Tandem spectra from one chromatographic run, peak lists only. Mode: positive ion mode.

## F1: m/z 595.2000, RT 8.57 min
Mass | rel_int
:--- | :---
184.0725 | 4
184.8949 | 4
301.1443 | 8
311.2968 | 4
312.3260 | 7
315.1073 | 4
322.3455 | 10
323.3422 | 4
336.3119 | 4
336.3581 | 24
337.3615 | 5
340.3643 | 8
359.0226 | 4
435.4290 | 8
449.4511 | 8
592.1464 | 4
593.1780 | 18
595.1983 | 100

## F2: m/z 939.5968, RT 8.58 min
Mass | rel_int
:--- | :---
184.0726 | 2
301.1433 | 1
305.9801 | 1
595.2012 | 1
617.4503 | 1
623.4990 | 1
661.4141 | 1
745.4760 | 1
804.5249 | 1
805.5408 | 1
806.5490 | 1
807.5252 | 1
937.1816 | 1
937.5855 | 3
939.6008 | 100

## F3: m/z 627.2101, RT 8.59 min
Mass | rel_int
:--- | :---
299.0694 | 1
299.1814 | 1
301.1403 | 100
302.1456 | 19
303.1436 | 3
319.1519 | 1
342.1774 | 2
349.0575 | 15
350.0614 | 2
560.2480 | 1
624.0325 | 2
624.1328 | 2
625.1303 | 5
625.2656 | 1

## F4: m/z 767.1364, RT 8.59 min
Mass | rel_int
:--- | :---
184.0724 | 21
201.1597 | 2
226.9445 | 2
267.2094 | 1
301.0565 | 1
301.1351 | 2
341.3006 | 5
349.0323 | 2
349.0565 | 2
356.0688 | 2
358.0582 | 2
441.2959 | 10
442.3062 | 4
464.2675 | 1
625.5168 | 3
626.4966 | 2
627.5416 | 2
767.1359 | 100

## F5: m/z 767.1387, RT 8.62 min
Mass | rel_int
:--- | :---
184.0726 | 20
223.0636 | 2
310.3170 | 3
341.2453 | 2
341.3043 | 3
342.3126 | 2
349.0586 | 2
355.0721 | 1
360.0321 | 2
441.2922 | 23
442.2975 | 6
625.4792 | 2
625.5190 | 4
626.5128 | 2
627.5319 | 3
708.1863 | 1
765.5440 | 2
767.1375 | 100

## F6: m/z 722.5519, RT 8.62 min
Mass | rel_int
:--- | :---
184.0302 | 1
184.0721 | 12
185.0830 | 1
185.1334 | 1
203.0520 | 1
245.0879 | 1
301.1389 | 25
302.1446 | 6
349.0512 | 2
397.4188 | 3
398.4091 | 2
441.1746 | 1
441.2956 | 37
442.3023 | 21
443.3079 | 3
542.4745 | 2
560.4958 | 1
722.5552 | 100

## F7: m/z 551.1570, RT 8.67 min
Mass | rel_int
:--- | :---
184.0527 | 5
184.0679 | 7
187.1114 | 5
240.0388 | 5
261.0740 | 5
284.9828 | 5
286.3014 | 4
299.0716 | 7
301.1525 | 5
302.0710 | 5
303.0193 | 9
489.2914 | 5
549.3586 | 8
551.1637 | 100

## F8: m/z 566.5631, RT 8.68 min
Mass | rel_int
:--- | :---
158.9716 | 4
161.0468 | 2
184.0412 | 2
184.0734 | 8
226.9492 | 9
264.2661 | 8
301.1450 | 3
312.3234 | 5
431.0007 | 2
461.1898 | 2
563.1700 | 4
564.1697 | 5
564.4622 | 3
564.5554 | 5
564.6142 | 5
566.5640 | 100

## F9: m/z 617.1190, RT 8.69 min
Mass | rel_int
:--- | :---
223.0618 | 2
224.0628 | 1
225.0537 | 2
226.0199 | 1
226.0430 | 1
227.0305 | 1
227.0463 | 1
285.0143 | 1
299.0597 | 3
300.0614 | 1
301.0562 | 3
302.0685 | 1
355.0594 | 1
357.0661 | 2
358.0692 | 1
365.1459 | 1
615.1376 | 1
617.1191 | 100

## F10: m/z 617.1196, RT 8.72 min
Mass | rel_int
:--- | :---
223.0640 | 3
224.0631 | 2
225.0416 | 2
226.0406 | 2
227.0388 | 2
299.0625 | 3
300.0630 | 2
301.0599 | 4
302.0594 | 1
303.0561 | 1
355.0671 | 1
356.0688 | 1
357.0656 | 2
358.0646 | 1
617.1179 | 100

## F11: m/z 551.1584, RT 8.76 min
Mass | rel_int
:--- | :---
187.1092 | 5
218.9192 | 4
235.9728 | 4
293.2120 | 5
341.2890 | 4
363.1273 | 4
441.2183 | 21
497.1421 | 8
497.2427 | 31
497.2813 | 70
498.2803 | 26
548.3868 | 5
548.4692 | 4
549.1426 | 5
549.3330 | 5
549.5853 | 5
551.1587 | 100

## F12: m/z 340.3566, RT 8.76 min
Mass | rel_int
:--- | :---
100.0728 | 4
102.0911 | 4
116.1046 | 4
144.1249 | 4
149.1339 | 4
242.2522 | 5
301.0946 | 4
301.1393 | 18
338.3312 | 4
340.3553 | 100

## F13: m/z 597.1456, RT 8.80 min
Mass | rel_int
:--- | :---
167.0534 | 1
200.9490 | 1
225.0448 | 1
264.2620 | 1
299.0657 | 3
300.0627 | 1
301.0501 | 1
355.0714 | 1
357.0722 | 1
538.3117 | 1
543.0927 | 1
557.1277 | 1
569.1675 | 1
595.1837 | 1
597.1455 | 100

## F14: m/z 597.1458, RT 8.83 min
Mass | rel_int
:--- | :---
158.9622 | 1
223.0633 | 1
225.0414 | 1
227.0082 | 1
281.0491 | 1
299.0594 | 2
300.0622 | 1
311.2947 | 1
355.0688 | 1
538.3050 | 1
543.0983 | 2
595.1290 | 2
597.1456 | 100

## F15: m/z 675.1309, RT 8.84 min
Mass | rel_int
:--- | :---
135.0021 | 9
184.0737 | 18
184.8888 | 7
200.9527 | 19
226.9505 | 13
264.2653 | 9
299.0565 | 8
349.0582 | 100
350.0569 | 29
351.0408 | 9
367.0684 | 9
471.3388 | 11
544.2662 | 8
672.1788 | 7
672.2097 | 11
672.5823 | 7
673.1289 | 14
673.2316 | 8

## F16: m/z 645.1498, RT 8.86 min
Mass | rel_int
:--- | :---
264.2661 | 7
265.2486 | 1
265.2665 | 1
282.2783 | 2
287.0091 | 1
299.0686 | 2
301.1434 | 3
356.0726 | 2
357.0661 | 3
617.1196 | 13
618.1133 | 9
619.1220 | 7
620.1102 | 3
642.1713 | 2
642.5937 | 2
643.1144 | 2
643.1750 | 3
645.1505 | 100

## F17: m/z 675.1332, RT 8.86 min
Mass | rel_int
:--- | :---
135.0058 | 8
158.9645 | 6
184.0760 | 7
200.9498 | 15
264.2701 | 7
299.0589 | 6
301.1382 | 10
349.0555 | 100
350.0421 | 11
350.0718 | 28
367.0704 | 11
390.0847 | 7
471.3382 | 6
544.0967 | 6
672.1937 | 11
673.1696 | 18
673.2261 | 8
673.4583 | 8

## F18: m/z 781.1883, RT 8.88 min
Mass | rel_int
:--- | :---
184.0726 | 16
185.0741 | 1
223.0637 | 1
285.0098 | 1
299.0606 | 1
301.0618 | 1
355.0709 | 1
356.0662 | 1
357.0683 | 1
358.0672 | 1
359.0289 | 1
360.0367 | 1
361.0269 | 1
781.1886 | 100

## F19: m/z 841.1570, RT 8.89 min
Mass | rel_int
:--- | :---
184.0717 | 25
185.0798 | 3
223.0640 | 3
226.9478 | 4
299.0490 | 3
355.0721 | 6
357.0673 | 3
359.0306 | 3
661.4547 | 3
781.1089 | 4
781.1876 | 15
782.1874 | 13
783.1021 | 2
783.1833 | 10
784.2077 | 5
785.1782 | 3
839.2033 | 2
841.1580 | 100

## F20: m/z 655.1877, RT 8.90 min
Mass | rel_int
:--- | :---
158.9640 | 1
159.0798 | 1
184.0696 | 2
197.0998 | 1
226.9541 | 2
299.0568 | 3
300.0075 | 2
327.0872 | 1
355.0645 | 2
389.1509 | 1
459.2502 | 3
586.2504 | 1
652.1753 | 2
652.4449 | 1
653.1771 | 11
653.4690 | 2
653.5120 | 2
655.1927 | 100

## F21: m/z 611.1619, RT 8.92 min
Mass | rel_int
:--- | :---
611.1622 | 100

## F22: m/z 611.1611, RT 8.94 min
Mass | rel_int
:--- | :---
200.9501 | 1
225.0428 | 1
544.2706 | 1
609.2008 | 1
611.1609 | 100

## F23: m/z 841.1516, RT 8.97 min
Mass | rel_int
:--- | :---
104.1073 | 1
146.9813 | 1
158.9606 | 2
184.0101 | 1
184.0702 | 10
200.9573 | 1
223.0582 | 1
225.0490 | 2
226.9488 | 3
299.0609 | 2
355.0471 | 1
356.0679 | 3
357.0692 | 2
359.0219 | 1
782.1996 | 1
785.4717 | 2
839.1223 | 1
841.1548 | 100

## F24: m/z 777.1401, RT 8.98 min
Mass | rel_int
:--- | :---
125.0031 | 3
184.0719 | 100
185.0764 | 11
223.0669 | 5
285.0197 | 3
297.0800 | 3
299.0619 | 5
300.0572 | 8
355.0686 | 13
356.0536 | 4
358.9888 | 3
359.0309 | 4
371.0950 | 3
373.0783 | 4
449.3594 | 4
499.3692 | 3
775.2026 | 6
777.1399 | 70

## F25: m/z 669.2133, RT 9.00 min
Mass | rel_int
:--- | :---
200.9532 | 10
223.0618 | 12
226.9499 | 49
228.9653 | 9
245.0824 | 32
280.9440 | 9
287.0044 | 11
299.0566 | 12
301.1416 | 13
311.2967 | 23
359.0355 | 15
611.1549 | 14
612.1756 | 11
666.1675 | 26
667.0223 | 9
667.0814 | 14
667.1886 | 100
667.2821 | 10

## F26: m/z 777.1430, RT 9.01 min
Mass | rel_int
:--- | :---
146.9809 | 3
158.9633 | 3
184.0725 | 100
185.0737 | 10
200.9518 | 3
223.0321 | 2
226.9494 | 4
285.0039 | 2
299.0533 | 2
299.0763 | 3
301.1398 | 4
355.0657 | 5
356.0693 | 4
359.0236 | 4
429.0605 | 3
449.3579 | 4
775.1936 | 7
775.5523 | 3

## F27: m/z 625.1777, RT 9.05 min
Mass | rel_int
:--- | :---
158.9617 | 1
216.9251 | 1
223.0633 | 2
226.9496 | 1
299.0640 | 1
301.1399 | 20
302.1434 | 3
331.9513 | 1
349.0567 | 1
355.0583 | 1
477.9821 | 2
540.0107 | 3
541.0095 | 1
622.0297 | 18
622.9459 | 1
623.0341 | 6
623.1552 | 4
625.1778 | 100

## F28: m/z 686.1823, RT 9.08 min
Mass | rel_int
:--- | :---
223.0633 | 82
224.0636 | 13
225.0434 | 43
245.0796 | 15
281.0521 | 11
285.0094 | 22
299.0610 | 100
300.0629 | 22
301.0575 | 14
355.0688 | 82
356.0693 | 27
357.0679 | 16
359.0274 | 20
371.0984 | 13
373.0821 | 11
429.0872 | 15
683.2360 | 34
684.2375 | 27

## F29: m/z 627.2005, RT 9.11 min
Mass | rel_int
:--- | :---
158.9657 | 2
226.9487 | 6
299.0584 | 1
299.1814 | 2
301.1387 | 94
302.1394 | 19
303.1324 | 3
311.2926 | 2
319.1496 | 1
349.0554 | 13
350.0589 | 3
585.1088 | 2
586.1011 | 1
598.5732 | 2
624.0090 | 1
624.1656 | 3
624.9492 | 2
625.1771 | 100

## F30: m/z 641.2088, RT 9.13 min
Mass | rel_int
:--- | :---
107.9660 | 4
119.0876 | 3
158.9613 | 5
167.0498 | 4
184.8846 | 4
200.9535 | 4
216.9176 | 6
232.9096 | 5
264.2688 | 10
299.0521 | 6
301.0571 | 5
301.1410 | 9
315.1447 | 4
355.0834 | 3
356.0788 | 4
638.1570 | 14
639.1821 | 21
641.2076 | 100

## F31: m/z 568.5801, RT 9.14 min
Mass | rel_int
:--- | :---
149.0408 | 3
158.9645 | 8
164.9244 | 7
178.8936 | 3
225.0278 | 4
226.9373 | 7
227.1073 | 4
245.0792 | 6
346.9726 | 3
565.1799 | 8
565.4175 | 4
566.1724 | 31
566.5264 | 6
566.5626 | 16
566.9838 | 4
568.5778 | 100

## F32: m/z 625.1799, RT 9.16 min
Mass | rel_int
:--- | :---
264.2649 | 2
287.9453 | 2
301.1390 | 18
302.1447 | 2
349.0582 | 3
351.9575 | 1
393.9663 | 2
475.9551 | 2
475.9956 | 2
477.9864 | 3
539.9289 | 2
540.0132 | 4
541.0062 | 2
558.0150 | 3
622.0258 | 30
623.0279 | 12
623.1689 | 4
625.1757 | 100

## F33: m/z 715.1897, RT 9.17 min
Mass | rel_int
:--- | :---
164.9198 | 12
167.0524 | 7
233.2054 | 5
299.0647 | 13
300.0610 | 5
301.1154 | 7
355.0539 | 5
356.0676 | 6
357.0762 | 5
497.2830 | 7
573.4609 | 7
573.5078 | 5
712.1951 | 7
712.5266 | 6
713.1731 | 19
713.2124 | 15
713.3748 | 5
715.1874 | 100

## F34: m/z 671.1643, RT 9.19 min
Mass | rel_int
:--- | :---
223.0648 | 1
225.0405 | 2
285.0085 | 2
286.0048 | 1
299.0602 | 4
300.0612 | 1
301.0616 | 1
303.0161 | 1
349.0631 | 1
355.0703 | 5
356.0695 | 1
357.0644 | 1
359.0303 | 2
373.0811 | 1
543.0930 | 1
669.1271 | 1
669.2000 | 2
671.1653 | 100

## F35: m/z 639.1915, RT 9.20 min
Mass | rel_int
:--- | :---
164.9226 | 2
184.8796 | 1
226.9397 | 1
299.0594 | 2
300.0628 | 1
301.0277 | 1
301.1425 | 2
311.2787 | 1
315.1547 | 1
359.0208 | 2
600.1074 | 1
636.2239 | 1
636.4540 | 1
637.0488 | 3
637.1799 | 29
637.4209 | 1
637.4619 | 1
639.1896 | 100

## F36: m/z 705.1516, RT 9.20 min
Mass | rel_int
:--- | :---
164.8896 | 3
164.9204 | 4
167.0571 | 2
184.0619 | 2
219.1711 | 2
223.0595 | 2
226.9448 | 4
299.0638 | 3
300.0728 | 3
375.0814 | 2
647.3121 | 2
647.3831 | 2
702.1902 | 7
703.0674 | 3
703.1290 | 8
703.1784 | 8
703.4509 | 2
705.1544 | 100

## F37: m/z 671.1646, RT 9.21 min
Mass | rel_int
:--- | :---
167.0507 | 1
223.0636 | 2
225.0427 | 3
226.0418 | 1
285.0034 | 2
299.0627 | 4
349.0617 | 3
355.0729 | 4
356.0713 | 1
617.1212 | 1
629.3680 | 5
630.3822 | 1
643.1959 | 5
644.1813 | 2
645.1851 | 1
669.1551 | 2
669.2177 | 3
671.1654 | 100

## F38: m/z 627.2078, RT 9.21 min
Mass | rel_int
:--- | :---
142.9378 | 1
216.9210 | 1
226.9482 | 2
299.1817 | 2
301.0206 | 1
301.1391 | 100
302.1425 | 20
303.1429 | 3
319.1460 | 2
342.1511 | 2
349.0592 | 15
350.0564 | 3
390.0837 | 1
624.0331 | 2
625.0279 | 1
625.0692 | 3
625.1767 | 33
625.3098 | 1

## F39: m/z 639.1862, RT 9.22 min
Mass | rel_int
:--- | :---
158.9636 | 2
164.9226 | 5
173.0993 | 2
299.0592 | 4
301.1366 | 2
301.2101 | 2
315.0901 | 2
359.0235 | 3
581.3187 | 2
599.1315 | 5
600.1013 | 3
636.1822 | 2
636.4410 | 2
637.0298 | 3
637.1772 | 69
637.2663 | 2
637.4623 | 3
639.1821 | 100

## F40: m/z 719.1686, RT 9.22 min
Mass | rel_int
:--- | :---
164.9210 | 1
226.9512 | 1
301.1376 | 1
359.0262 | 1
361.0235 | 1
497.2746 | 1
498.2858 | 1
691.0317 | 1
691.1415 | 7
692.1415 | 3
693.1400 | 3
694.1382 | 1
716.1913 | 1
716.4044 | 1
717.1411 | 1
717.1968 | 3
717.5034 | 1
719.1666 | 100

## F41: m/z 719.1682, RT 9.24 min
Mass | rel_int
:--- | :---
164.9184 | 2
232.9066 | 1
359.0325 | 1
361.0175 | 2
362.0320 | 1
498.2863 | 1
691.1432 | 5
692.1463 | 6
693.1399 | 3
715.3816 | 1
715.4423 | 1
716.1460 | 2
716.1925 | 4
716.4364 | 1
717.0991 | 1
717.1368 | 2
717.1881 | 4
719.1691 | 100

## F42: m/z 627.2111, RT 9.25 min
Mass | rel_int
:--- | :---
158.9658 | 2
216.9251 | 4
226.9481 | 3
284.9037 | 2
299.0550 | 2
299.1832 | 3
301.1389 | 100
302.1438 | 23
303.1533 | 2
317.1684 | 2
340.3503 | 2
342.1676 | 2
349.0547 | 9
350.0609 | 2
624.0353 | 2
624.2026 | 2
625.0991 | 4
625.1746 | 32

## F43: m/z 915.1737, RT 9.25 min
Mass | rel_int
:--- | :---
167.0530 | 1
216.9280 | 1
223.0609 | 3
226.9497 | 1
299.0635 | 2
355.0636 | 2
356.0717 | 2
357.0664 | 2
359.0224 | 1
430.0889 | 1
431.0919 | 1
855.1459 | 2
855.2117 | 6
856.1163 | 1
856.2025 | 4
857.1979 | 4
858.1923 | 2
915.1761 | 100

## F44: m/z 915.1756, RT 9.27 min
Mass | rel_int
:--- | :---
223.0597 | 2
226.9505 | 1
299.0700 | 2
300.0522 | 1
301.0558 | 1
355.0705 | 3
356.0670 | 1
357.0628 | 2
359.0285 | 1
361.0060 | 1
361.0330 | 1
429.0779 | 1
430.0897 | 1
431.0943 | 1
855.2086 | 2
856.2050 | 2
857.1859 | 1
915.1744 | 100

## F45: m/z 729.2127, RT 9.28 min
Mass | rel_int
:--- | :---
167.0591 | 3
184.0788 | 5
225.0378 | 2
226.9509 | 3
264.2794 | 2
299.0623 | 2
543.0966 | 2
659.5236 | 2
673.1694 | 2
685.4291 | 5
686.4515 | 3
726.1213 | 2
726.2089 | 3
727.0504 | 2
727.1946 | 15
727.3156 | 2
727.4583 | 2
729.2127 | 100

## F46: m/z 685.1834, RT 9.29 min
Mass | rel_int
:--- | :---
223.0649 | 4
225.0423 | 3
245.0789 | 3
285.0044 | 1
299.0650 | 5
300.0614 | 2
301.0535 | 1
301.1386 | 2
355.0676 | 3
356.0756 | 1
357.0657 | 2
359.0349 | 2
683.1351 | 1
683.1765 | 3
683.2214 | 4
683.5217 | 1
683.5812 | 2
685.1806 | 100

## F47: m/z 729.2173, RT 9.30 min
Mass | rel_int
:--- | :---
184.0738 | 6
224.0642 | 3
226.9528 | 5
264.2738 | 5
299.0605 | 6
300.0604 | 5
301.1362 | 5
560.4996 | 4
685.3758 | 3
685.4523 | 4
725.5350 | 3
726.1801 | 4
726.2283 | 5
727.1079 | 5
727.1818 | 15
727.2356 | 15
727.5532 | 5
729.2151 | 100

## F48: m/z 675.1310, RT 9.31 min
Mass | rel_int
:--- | :---
158.9687 | 5
200.9496 | 12
285.0135 | 6
299.0595 | 5
349.0546 | 100
350.0081 | 5
350.0666 | 16
367.0767 | 4
560.5016 | 7
617.1302 | 7
619.1222 | 5
643.2035 | 6
671.1658 | 10
672.1724 | 42
672.4976 | 5
673.0361 | 5
673.1717 | 48
673.4672 | 6

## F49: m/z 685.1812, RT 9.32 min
Mass | rel_int
:--- | :---
223.0607 | 3
225.0441 | 2
227.0338 | 1
239.0931 | 1
245.0780 | 1
299.0650 | 3
300.0617 | 1
301.0620 | 2
355.0497 | 1
355.0778 | 2
356.0652 | 1
357.0645 | 1
560.5005 | 5
561.4996 | 2
682.5615 | 2
683.2123 | 3
683.5378 | 1
685.1803 | 100

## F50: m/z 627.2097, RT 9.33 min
Mass | rel_int
:--- | :---
245.0757 | 1
301.1392 | 71
302.1429 | 11
303.1459 | 2
317.1658 | 1
348.9905 | 1
349.0580 | 14
350.0537 | 3
355.0713 | 1
560.4994 | 100
561.5061 | 34
562.5057 | 6
598.5548 | 1
625.1738 | 5

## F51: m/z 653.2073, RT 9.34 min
Mass | rel_int
:--- | :---
167.0573 | 2
187.1040 | 3
188.1171 | 3
265.2326 | 2
299.0646 | 5
300.0485 | 3
327.1910 | 3
369.2475 | 2
487.1909 | 2
601.1481 | 2
608.4147 | 2
609.4346 | 8
610.4179 | 2
650.4529 | 2
651.0699 | 3
651.1881 | 17
653.2104 | 100

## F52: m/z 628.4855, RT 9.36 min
Mass | rel_int
:--- | :---
301.1399 | 74
302.1417 | 12
303.1426 | 3
305.0945 | 1
317.1743 | 2
349.0592 | 10
350.0655 | 2
356.0705 | 1
560.3369 | 2
560.3967 | 7
560.4982 | 100
561.4985 | 37
562.4229 | 1
562.5040 | 7
563.5152 | 1
625.1380 | 1
625.1907 | 1
626.1834 | 3

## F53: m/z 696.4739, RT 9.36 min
Mass | rel_int
:--- | :---
192.1036 | 2
216.9143 | 2
225.0434 | 5
226.0378 | 2
226.9515 | 2
239.0820 | 1
286.0111 | 1
299.0567 | 2
301.1447 | 2
355.0699 | 4
356.0750 | 1
560.2825 | 1
560.4984 | 100
561.0751 | 1
561.5042 | 36
562.4840 | 5
693.1342 | 4
694.1264 | 7

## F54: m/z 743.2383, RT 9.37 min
Mass | rel_int
:--- | :---
245.0786 | 4
281.0545 | 3
301.1409 | 4
355.0744 | 4
359.0393 | 3
391.2262 | 4
405.2942 | 2
433.3233 | 4
521.1488 | 7
522.1611 | 2
539.1437 | 3
540.1528 | 4
560.5080 | 2
599.5013 | 2
740.1946 | 4
741.2025 | 11
741.5380 | 3
743.2374 | 100

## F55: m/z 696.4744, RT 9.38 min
Mass | rel_int
:--- | :---
223.0614 | 7
225.0424 | 20
226.0463 | 3
227.0403 | 5
284.9916 | 4
291.1254 | 7
299.0605 | 10
300.0534 | 4
355.0695 | 15
357.0504 | 3
359.0355 | 4
560.5002 | 100
561.5044 | 44
562.5118 | 14
693.0420 | 3
693.1221 | 11
694.1096 | 7
694.1451 | 12

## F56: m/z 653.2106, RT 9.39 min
Mass | rel_int
:--- | :---
142.9381 | 2
225.0488 | 2
264.2718 | 2
265.2711 | 3
299.0641 | 3
327.0642 | 2
327.1881 | 2
329.1822 | 3
356.0704 | 2
535.1550 | 2
586.5317 | 3
598.9884 | 2
610.4114 | 2
650.1857 | 3
650.9887 | 2
651.1901 | 18
651.4246 | 2
653.2073 | 100

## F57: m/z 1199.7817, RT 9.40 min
Mass | rel_int
:--- | :---
104.1037 | 1
267.0343 | 1
619.0882 | 1
731.3862 | 1
731.4339 | 1
1197.7715 | 4
1199.7828 | 100

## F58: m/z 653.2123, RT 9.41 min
Mass | rel_int
:--- | :---
167.0495 | 3
200.1394 | 1
223.0657 | 2
265.2641 | 2
301.0545 | 1
352.0884 | 1
419.0028 | 1
587.4801 | 2
599.1386 | 4
600.1450 | 1
650.1713 | 1
650.5369 | 1
651.0997 | 1
651.1908 | 15
651.4427 | 3
653.2075 | 100

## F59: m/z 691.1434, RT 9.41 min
Mass | rel_int
:--- | :---
167.0589 | 5
223.0569 | 4
225.0526 | 5
299.0652 | 12
301.1445 | 6
359.0278 | 5
561.5154 | 4
618.1418 | 6
619.1219 | 9
687.1616 | 7
687.2009 | 9
688.0547 | 8
688.1896 | 37
688.5092 | 6
689.0585 | 5
689.1282 | 21
689.1791 | 35
691.1371 | 100

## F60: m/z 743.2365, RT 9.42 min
Mass | rel_int
:--- | :---
119.0864 | 6
167.0485 | 6
184.0763 | 6
245.0798 | 6
264.2210 | 5
285.0105 | 11
299.0600 | 6
300.0622 | 7
355.0696 | 25
359.0309 | 12
372.1176 | 5
430.2829 | 6
599.5157 | 6
740.1936 | 9
740.2635 | 7
741.2119 | 20
741.4824 | 5
743.2303 | 100

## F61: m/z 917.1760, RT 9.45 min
Mass | rel_int
:--- | :---
174.1154 | 3
206.8936 | 4
243.9478 | 3
281.0440 | 3
299.0639 | 4
311.0075 | 3
420.9883 | 5
504.7624 | 3
637.4836 | 3
914.8807 | 3
915.1755 | 100
915.5515 | 3
915.6749 | 3
917.1777 | 72

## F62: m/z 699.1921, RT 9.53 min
Mass | rel_int
:--- | :---
158.9647 | 3
167.0659 | 1
223.0632 | 1
226.9510 | 4
228.1509 | 1
355.0503 | 1
357.0700 | 1
373.1048 | 1
560.4186 | 1
560.4864 | 5
561.5002 | 3
562.5100 | 9
563.5193 | 3
645.3657 | 3
646.3708 | 1
696.2172 | 1
697.1857 | 5
699.1955 | 100

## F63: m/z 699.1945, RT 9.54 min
Mass | rel_int
:--- | :---
158.9660 | 3
223.0620 | 1
225.0294 | 1
226.9473 | 5
299.0671 | 2
355.0743 | 1
560.5014 | 5
561.5022 | 4
562.5150 | 8
563.5178 | 3
564.5394 | 1
645.2695 | 1
645.3589 | 2
659.1245 | 2
660.1138 | 1
696.2362 | 2
697.1873 | 4
699.1939 | 100

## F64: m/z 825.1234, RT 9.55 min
Mass | rel_int
:--- | :---
146.9789 | 5
184.0769 | 15
216.9220 | 13
218.9205 | 5
226.9496 | 10
301.0590 | 3
352.8857 | 3
355.0685 | 5
420.9739 | 4
560.4941 | 4
643.4717 | 4
645.4815 | 4
757.2311 | 3
758.2649 | 3
765.1323 | 4
766.1264 | 3
787.4024 | 4
825.1243 | 100

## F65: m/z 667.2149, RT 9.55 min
Mass | rel_int
:--- | :---
158.9632 | 4
200.9546 | 7
223.0629 | 2
226.8971 | 2
226.9514 | 11
227.9444 | 2
259.2151 | 2
270.9711 | 3
299.0589 | 4
303.1725 | 2
311.2773 | 3
327.0793 | 3
610.4154 | 3
664.4962 | 3
665.2159 | 16
665.4157 | 2
665.5043 | 3
667.2241 | 100

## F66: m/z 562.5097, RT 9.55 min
Mass | rel_int
:--- | :---
158.9584 | 6
186.9636 | 4
196.9872 | 7
226.9538 | 6
249.1390 | 7
249.1607 | 7
301.1431 | 5
357.9775 | 5
559.3576 | 7
560.4992 | 100
562.5137 | 60

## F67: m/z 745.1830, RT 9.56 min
Mass | rel_int
:--- | :---
167.0506 | 1
200.9524 | 3
223.0624 | 2
225.0453 | 2
227.0252 | 1
285.0022 | 1
299.0580 | 1
336.9166 | 2
355.0441 | 2
356.0461 | 1
357.0604 | 2
405.2932 | 2
742.1598 | 1
743.1483 | 2
743.2198 | 7
743.2935 | 1
743.6550 | 1
745.1838 | 100

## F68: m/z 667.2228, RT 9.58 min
Mass | rel_int
:--- | :---
134.9869 | 3
158.9630 | 19
162.0539 | 3
200.9492 | 7
226.9530 | 24
285.9952 | 3
294.8953 | 3
294.9391 | 3
303.1705 | 3
309.3082 | 2
327.0728 | 3
328.0820 | 4
340.1087 | 3
349.0549 | 3
664.4684 | 4
665.2124 | 16
665.5348 | 4
667.2195 | 100

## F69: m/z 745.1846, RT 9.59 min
Mass | rel_int
:--- | :---
200.9512 | 2
223.0485 | 1
225.0421 | 1
226.9472 | 1
270.9703 | 1
299.0392 | 1
299.0640 | 1
300.0538 | 1
355.0720 | 2
356.0691 | 1
357.0620 | 1
359.0132 | 1
360.0388 | 1
371.1092 | 1
705.1528 | 1
743.1262 | 2
743.1926 | 3
745.1836 | 100

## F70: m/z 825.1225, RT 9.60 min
Mass | rel_int
:--- | :---
146.9828 | 6
184.0704 | 5
185.0613 | 2
216.9205 | 8
218.9181 | 4
225.0586 | 3
226.0392 | 3
226.9465 | 6
299.0611 | 2
355.0742 | 2
418.9877 | 4
420.9869 | 3
546.3552 | 2
643.4598 | 4
765.1520 | 2
767.4667 | 3
823.3980 | 2
825.1235 | 100

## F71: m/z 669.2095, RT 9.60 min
Mass | rel_int
:--- | :---
158.9615 | 8
186.1258 | 2
200.9565 | 4
226.0417 | 2
226.9503 | 10
228.9408 | 2
260.9522 | 3
298.0505 | 2
299.0305 | 2
299.0681 | 3
418.9675 | 2
543.1088 | 2
666.1493 | 2
666.1966 | 2
667.1231 | 6
667.2261 | 41
667.4747 | 2
669.2043 | 100

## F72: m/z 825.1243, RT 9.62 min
Mass | rel_int
:--- | :---
146.9821 | 5
167.0559 | 3
184.0708 | 9
216.9203 | 9
223.0620 | 5
225.0543 | 5
226.9577 | 5
299.0506 | 5
301.0627 | 3
301.1379 | 3
352.8971 | 3
357.0474 | 3
362.9252 | 3
418.9612 | 3
643.4649 | 6
765.1306 | 3
767.4360 | 3
825.1240 | 100

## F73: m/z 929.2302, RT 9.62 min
Mass | rel_int
:--- | :---
167.0541 | 2
216.9213 | 2
226.9475 | 3
286.9908 | 2
299.0767 | 2
301.0507 | 3
355.0712 | 5
356.0727 | 5
357.0709 | 2
359.0286 | 3
371.1001 | 2
373.0737 | 2
420.8870 | 1
429.0854 | 2
430.0927 | 2
431.0865 | 2
446.1266 | 2
929.2220 | 100

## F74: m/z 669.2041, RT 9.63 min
Mass | rel_int
:--- | :---
135.0038 | 6
158.9660 | 21
174.9603 | 6
200.9485 | 19
223.0771 | 6
226.0532 | 5
226.9451 | 33
270.9508 | 6
270.9741 | 6
301.0764 | 5
465.2368 | 5
485.3842 | 5
665.5792 | 5
666.2183 | 9
666.2590 | 9
667.0839 | 6
667.2189 | 71
669.2065 | 100

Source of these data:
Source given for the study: animalia
Mass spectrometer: maXis
Preparation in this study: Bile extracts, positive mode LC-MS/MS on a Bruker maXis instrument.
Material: bile
Method: positive mode LC-MS/MS, maXis
Project: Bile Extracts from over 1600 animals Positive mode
